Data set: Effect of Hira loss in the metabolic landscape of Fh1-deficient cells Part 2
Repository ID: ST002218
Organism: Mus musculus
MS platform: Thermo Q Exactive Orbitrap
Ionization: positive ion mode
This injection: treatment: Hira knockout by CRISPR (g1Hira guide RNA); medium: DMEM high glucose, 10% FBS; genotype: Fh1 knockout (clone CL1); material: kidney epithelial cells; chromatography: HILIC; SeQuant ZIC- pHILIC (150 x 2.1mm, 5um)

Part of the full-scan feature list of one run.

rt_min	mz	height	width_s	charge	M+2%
7.67	182.081	1.7e8	29	1	1
7.67	165.054	3.3e7	29	1	-
7.67	136.076	3.3e7	30	1	-
7.67	147.044	5.8e6	27	1	-
7.67	160.133	1.8e6	24	-	-
7.76	104.071	2.6e6	10	-	-
7.78	123.044	7.5e6	8	-	-
7.86	146.117	3.1e7	14	1	1
7.86	147.121	2.4e6	14	1	-
8.01	167.048	2.0e6	18	1	5
8.03	102.128	1.5e6	102	-	-
8.09	118.086	3.2e6	5	1	-
8.09	116.071	3.0e6	5	-	-
8.09	132.102	2.8e6	5	-	-
8.09	104.071	1.6e6	19	-	-
8.22	336.053	1.6e6	38	-	-
8.31	552.060	1.7e6	32	-	-
8.33	713.066	2.0e7	37	1	78
8.33	711.069	1.6e7	38	1	-
8.33	709.072	8.1e6	38	1	-
8.33	499.057	4.0e6	40	-	-
8.33	446.053	3.5e6	37	-	-
8.33	338.050	3.3e6	37	-	-
8.33	340.047	2.7e6	33	-	-
8.33	554.057	1.6e6	29	1	-
8.33	553.058	1.5e6	28	-	-
8.33	716.061	1.4e6	33	-	-
8.35	717.060	8.8e6	38	1	42
8.35	497.060	3.1e6	40	-	-
8.35	444.056	3.0e6	37	-	-
8.35	501.054	2.9e6	40	-	-
8.35	448.050	2.1e6	38	-	-
8.35	707.075	1.9e6	39	-	-
8.35	503.051	1.5e6	38	1	-
8.45	205.068	4.7e6	6	1	-
8.45	239.139	3.2e6	48	1	-
8.54	166.053	3.6e6	11	1	5
8.56	175.108	9.2e6	13	1	1
8.56	423.182	1.7e6	60	-	-
8.58	117.066	1.5e7	16	1	-
8.60	104.071	4.7e6	9	-	-
8.83	90.055	1.6e6	14	-	-
8.85	315.158	1.7e6	41	-	-
8.89	247.058	1.8e6	11	1	-
8.96	188.103	1.5e7	16	1	-
8.98	180.087	2.3e6	15	1	-
9.00	104.071	8.9e6	26	1	-
9.02	445.165	3.4e6	30	1	-
9.04	190.107	4.3e6	64	-	-
9.06	275.135	4.8e6	15	1	-
9.06	229.118	1.7e6	54	-	-
9.08	172.116	1.5e6	64	1	6
9.10	104.071	8.6e6	12	-	-
9.12	292.096	2.5e6	14	1	7
9.12	250.051	2.4e6	39	-	-
9.14	234.077	3.7e7	36	1	-
9.18	74.060	9.4e6	5	-	-
9.21	83.060	2.5e6	19	1	-
9.23	171.113	1.8e7	64	-	-
9.23	194.084	9.0e6	69	1	5
9.25	212.095	2.0e8	52	1	4
9.27	120.065	2.4e8	14	1	1
9.27	74.060	1.5e7	11	1	-
9.27	121.069	1.1e7	5	1	-
9.29	102.055	4.5e7	14	1	1
9.29	83.060	3.1e6	46	1	-
9.29	133.061	1.5e6	16	-	-
9.31	121.069	1.1e7	9	1	-
9.31	203.052	2.9e6	25	1	-
9.31	212.084	1.5e6	49	-	-
9.31	161.092	1.5e6	15	1	-
9.35	121.069	8.4e6	5	-	-
9.39	104.070	7.3e6	21	-	-
9.39	236.073	1.7e6	36	-	-
9.45	349.117	6.8e7	14	1	4
9.47	280.092	1.4e6	9	1	-
9.52	156.077	6.6e6	5	-	-
9.52	147.076	1.8e6	12	-	-
9.52	343.153	1.7e6	7	1	-
9.54	132.066	5.6e7	9	1	-
9.54	90.055	3.4e6	4	-	-
9.54	247.140	1.4e6	9	-	-
9.56	133.080	8.8e6	4	-	-
9.60	108.011	1.6e6	12	-	-
9.62	126.022	1.5e8	12	1	5
9.62	251.036	1.1e7	9	1	9
9.62	133.074	8.6e6	5	-	-
9.62	167.048	6.3e6	11	1	-
9.62	132.034	1.9e6	14	-	-
9.62	501.065	1.4e6	10	-	-
9.64	376.051	1.6e6	11	-	-
9.66	90.055	4.7e7	6	1	-
9.68	132.071	8.9e6	9	-	-
9.68	215.070	3.3e6	11	-	-
9.68	132.094	1.8e6	21	-	-
9.70	156.077	3.7e7	10	-	-
9.70	132.081	8.0e6	10	-	-
9.70	114.066	5.0e6	16	-	-
9.70	258.121	4.6e6	17	-	-
9.70	132.119	3.8e6	9	-	-
9.70	132.068	3.0e6	11	1	24
9.70	258.225	1.4e6	10	-	-
9.72	104.107	7.8e6	11	-	-
9.72	343.164	4.9e6	24	1	-
9.72	258.064	2.2e6	16	-	-
9.72	79.021	1.4e6	99	-	-
9.74	132.077	1.5e9	15	1	-
9.74	90.055	5.5e7	12	1	-
9.74	263.146	8.2e6	9	1	-
9.74	184.073	2.6e6	22	-	-
9.76	258.110	9.4e8	20	1	1
9.76	389.179	3.4e7	10	1	2
9.76	133.074	1.7e7	12	1	-
9.76	284.106	1.5e6	17	-	-
9.78	104.107	8.0e6	10	1	-
9.78	132.083	4.4e6	16	-	-
9.78	132.117	2.2e6	10	-	-
9.78	124.999	1.4e6	17	-	-
9.81	132.072	9.2e6	5	-	-
9.81	129.066	5.5e6	5	-	-
9.81	259.107	3.5e6	20	-	-
9.81	132.086	1.6e6	11	-	-
9.83	515.213	2.6e7	10	1	4
9.83	258.099	6.3e6	20	-	-
9.83	132.085	3.0e6	17	-	-
9.83	258.151	2.9e6	16	-	-
9.83	258.132	1.9e6	17	-	-
9.87	133.080	3.2e7	6	-	-
9.87	133.074	8.9e6	9	-	-
9.89	469.198	4.9e6	14	1	-
9.89	132.073	4.4e6	6	-	-
9.89	132.068	1.8e6	6	-	-
9.89	537.195	1.7e6	10	1	-
9.91	111.055	1.4e6	20	-	-
9.93	129.066	1.9e7	10	1	-
9.93	157.080	3.9e6	10	-	-
9.95	280.092	5.6e6	18	1	-
9.99	156.077	6.5e7	11	1	-
10.04	110.027	1.4e7	11	1	5
10.04	110.071	8.9e6	18	1	-
10.06	83.060	2.0e6	5	-	-
10.10	234.077	5.1e6	19	-	-
10.10	367.164	3.4e6	18	1	6
10.10	190.107	1.8e6	24	-	-
10.12	239.139	1.8e6	25	1	-
10.16	171.076	4.0e6	4	-	-
10.20	147.076	2.4e8	4	-	-
10.20	101.071	3.4e6	4	-	-
10.22	170.058	6.1e6	12	1	-
10.29	130.054	4.4e6	17	-	-
10.29	147.084	2.2e6	14	-	-
10.29	147.124	1.7e6	9	-	-
10.29	147.061	1.5e6	14	-	-
10.31	130.056	1.7e6	16	-	-
10.33	147.076	1.1e9	9	1	1
10.33	131.053	4.1e7	14	1	3
10.33	102.055	3.6e6	15	-	-
10.33	293.145	2.1e6	17	-	-
10.35	130.050	7.5e8	14	1	1
10.35	148.080	6.0e7	14	1	-
10.35	171.076	3.7e7	16	1	-
10.35	84.044	2.4e7	12	-	-
10.35	101.071	1.6e7	11	1	-
10.35	358.164	1.1e7	21	1	-
10.35	148.073	7.9e6	14	1	-
10.35	83.060	2.9e6	25	-	-
10.37	147.072	7.0e6	11	-	-
10.37	79.021	1.6e6	14	-	-
10.41	101.071	9.9e6	7	1	-
10.43	169.058	9.5e6	17	-	-
10.43	147.126	1.5e6	14	-	-
10.45	133.061	5.3e6	10	-	-
10.47	90.055	2.9e7	5	1	-
10.47	102.128	1.7e6	66	-	-
10.51	104.071	1.4e7	16	1	-
10.51	132.077	6.8e6	14	1	-
10.51	301.142	2.1e6	13	1	-
10.51	146.165	2.0e6	63	-	-
10.51	86.060	1.8e6	11	-	-
10.54	90.055	3.3e7	8	1	-
10.56	87.044	1.6e6	10	-	-
10.58	273.051	1.6e6	10	1	-
10.62	251.069	2.1e7	11	1	5
10.62	131.053	4.3e6	8	-	-
10.64	118.086	1.7e6	13	1	-
10.66	315.158	1.5e6	19	-	-
10.70	666.131	8.2e6	10	1	7
10.70	423.182	2.7e6	11	1	9
10.70	296.116	1.6e6	30	1	-
10.72	156.077	2.6e7	7	-	-
10.72	76.039	7.1e6	4	1	-
10.72	110.071	3.4e6	9	1	-
10.72	559.157	2.7e6	9	1	-
10.72	212.087	2.0e6	15	-	-
10.74	194.084	7.1e6	46	1	7
10.74	348.070	5.5e6	11	1	-
10.77	212.095	2.4e8	27	1	5
10.77	76.039	8.6e6	11	1	-
10.79	88.039	2.2e6	9	-	-
10.81	106.050	3.6e7	9	1	1
